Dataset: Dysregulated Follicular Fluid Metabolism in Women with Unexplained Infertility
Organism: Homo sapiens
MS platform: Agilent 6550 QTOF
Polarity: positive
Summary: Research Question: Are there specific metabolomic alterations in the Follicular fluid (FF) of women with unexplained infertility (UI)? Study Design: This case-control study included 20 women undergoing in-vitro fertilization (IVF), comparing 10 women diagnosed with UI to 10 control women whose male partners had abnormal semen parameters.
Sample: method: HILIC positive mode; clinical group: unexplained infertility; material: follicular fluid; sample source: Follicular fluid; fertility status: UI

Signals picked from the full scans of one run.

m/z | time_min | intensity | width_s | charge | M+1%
678.961 | 19.93 | 1.6e3 | 139 | - | -
644.760 | 19.93 | 1.4e3 | 101 | - | -
430.692 | 19.93 | 1.4e3 | 112 | - | -
271.166 | 19.93 | 1.3e3 | 66 | - | -
398.198 | 19.93 | 1.3e3 | 158 | - | -
621.003 | 19.99 | 2.0e3 | 193 | - | -
784.433 | 19.99 | 1.8e3 | 152 | - | -
321.160 | 19.99 | 1.3e3 | 63 | - | -
634.447 | 19.99 | 1.3e3 | 61 | - | -
311.254 | 19.99 | 1.2e3 | 35 | - | -
367.137 | 19.99 | 1.1e3 | 44 | - | -
526.847 | 20.07 | 2.3e3 | 195 | - | -
796.875 | 20.07 | 1.3e3 | 72 | - | -
432.233 | 20.07 | 1.2e3 | 35 | - | -
311.197 | 20.07 | 1.0e3 | 22 | - | -
257.041 | 20.13 | 4.0e3 | 231 | - | -
782.436 | 20.13 | 2.1e3 | 158 | - | -
349.179 | 20.13 | 1.9e3 | 278 | - | -
787.599 | 20.13 | 1.8e3 | 247 | - | -
524.849 | 20.13 | 1.6e3 | 171 | - | -
115.091 | 20.13 | 1.5e3 | 27 | - | -
233.084 | 20.13 | 1.5e3 | 162 | - | -
642.763 | 20.13 | 1.4e3 | 106 | - | -
314.777 | 20.13 | 1.3e3 | 94 | - | -
798.872 | 20.13 | 1.0e3 | 45 | - | -
563.045 | 20.22 | 3.1e3 | 217 | - | -
528.844 | 20.22 | 1.5e3 | 153 | - | -
227.146 | 20.22 | 1.2e3 | 35 | - | -
801.613 | 20.22 | 1.2e3 | 17 | - | -
157.135 | 20.22 | 1.2e3 | 27 | - | -
680.958 | 20.28 | 2.4e3 | 208 | - | -
547.164 | 20.28 | 2.1e3 | 212 | - | -
256.818 | 20.28 | 1.5e3 | 147 | - | -
740.914 | 20.28 | 1.3e3 | 144 | - | -
219.088 | 20.28 | 1.3e3 | 35 | - | -
334.140 | 20.28 | 1.0e3 | 39 | - | -
253.041 | 20.37 | 1.3e3 | 80 | - | -
153.137 | 20.37 | 1.3e3 | 57 | - | -
410.930 | 20.43 | 2.2e3 | 226 | - | -
114.064 | 20.43 | 1.8e3 | 100 | - | -
772.582 | 20.43 | 1.7e3 | 231 | - | -
325.171 | 20.43 | 1.5e3 | 48 | - | -
284.328 | 20.43 | 1.4e3 | 67 | - | -
408.933 | 20.52 | 2.0e3 | 198 | - | -
426.215 | 20.52 | 1.3e3 | 191 | - | -
453.234 | 20.52 | 1.1e3 | 27 | - | -
264.098 | 20.58 | 1.5e3 | 36 | - | -
324.159 | 20.58 | 1.4e3 | 68 | - | -
200.235 | 20.58 | 1.2e3 | 54 | - | -
340.190 | 20.58 | 1.2e3 | 75 | - | -
372.957 | 20.58 | 1.2e3 | 59 | - | -
512.498 | 20.58 | 1.1e3 | 46 | - | -
221.019 | 20.67 | 9.1e3 | 226 | - | -
738.917 | 20.67 | 2.1e3 | 176 | - | -
296.130 | 20.67 | 1.4e3 | 45 | - | -
319.285 | 20.67 | 1.3e3 | 125 | - | -
163.041 | 20.67 | 1.3e3 | 59 | - | -
678.476 | 20.67 | 1.1e3 | 119 | - | -
161.043 | 20.73 | 1.5e3 | 60 | - | -
357.145 | 20.73 | 1.4e3 | 27 | - | -
353.058 | 20.73 | 1.3e3 | 64 | - | -
170.094 | 20.73 | 1.2e3 | 45 | - | -
595.367 | 20.73 | 1.2e3 | 107 | - | -
798.410 | 20.82 | 1.7e3 | 156 | - | -
239.030 | 20.82 | 1.7e3 | 232 | - | -
307.129 | 20.82 | 1.7e3 | 240 | - | -
153.064 | 20.82 | 1.5e3 | 145 | - | -
796.413 | 20.82 | 1.3e3 | 126 | - | -
219.084 | 20.82 | 1.2e3 | 60 | - | -
363.307 | 20.82 | 1.1e3 | 50 | - | -
786.594 | 20.89 | 3.4e3 | 205 | - | -
545.168 | 20.89 | 3.0e3 | 212 | - | -
758.564 | 20.89 | 2.1e3 | 194 | - | -
295.015 | 20.89 | 1.8e3 | 208 | - | -
638.647 | 20.97 | 2.0e3 | 162 | - | -
546.396 | 20.97 | 1.6e3 | 295 | - | -
400.386 | 20.97 | 1.3e3 | 69 | - | -
248.167 | 20.97 | 1.3e3 | 88 | - | -
268.261 | 20.97 | 1.3e3 | 88 | - | -
327.197 | 20.97 | 1.3e3 | 41 | - | -
141.100 | 20.97 | 1.3e3 | 81 | - | -
120.080 | 20.97 | 1.2e3 | 31 | - | -
293.017 | 21.04 | 5.2e3 | 223 | - | -
447.129 | 21.04 | 2.8e3 | 199 | - | -
213.095 | 21.04 | 1.7e3 | 120 | - | -
266.105 | 21.04 | 1.7e3 | 219 | - | -
800.407 | 21.04 | 1.6e3 | 122 | - | -
214.251 | 21.04 | 1.4e3 | 166 | - | -
356.166 | 21.04 | 1.3e3 | 65 | - | -
229.139 | 21.04 | 1.3e3 | 209 | - | -
271.165 | 21.04 | 1.3e3 | 74 | - | -
747.561 | 21.04 | 1.3e3 | 56 | - | -
371.323 | 21.13 | 1.5e3 | 172 | - | -
541.446 | 21.13 | 1.4e3 | 104 | - | -
120.061 | 21.13 | 1.4e3 | 130 | - | -
502.371 | 21.13 | 1.3e3 | 112 | - | -
330.333 | 21.13 | 1.2e3 | 40 | - | -
186.122 | 21.13 | 1.2e3 | 93 | - | -
431.191 | 21.19 | 1.5e3 | 260 | - | -
306.114 | 21.19 | 1.2e3 | 46 | - | -
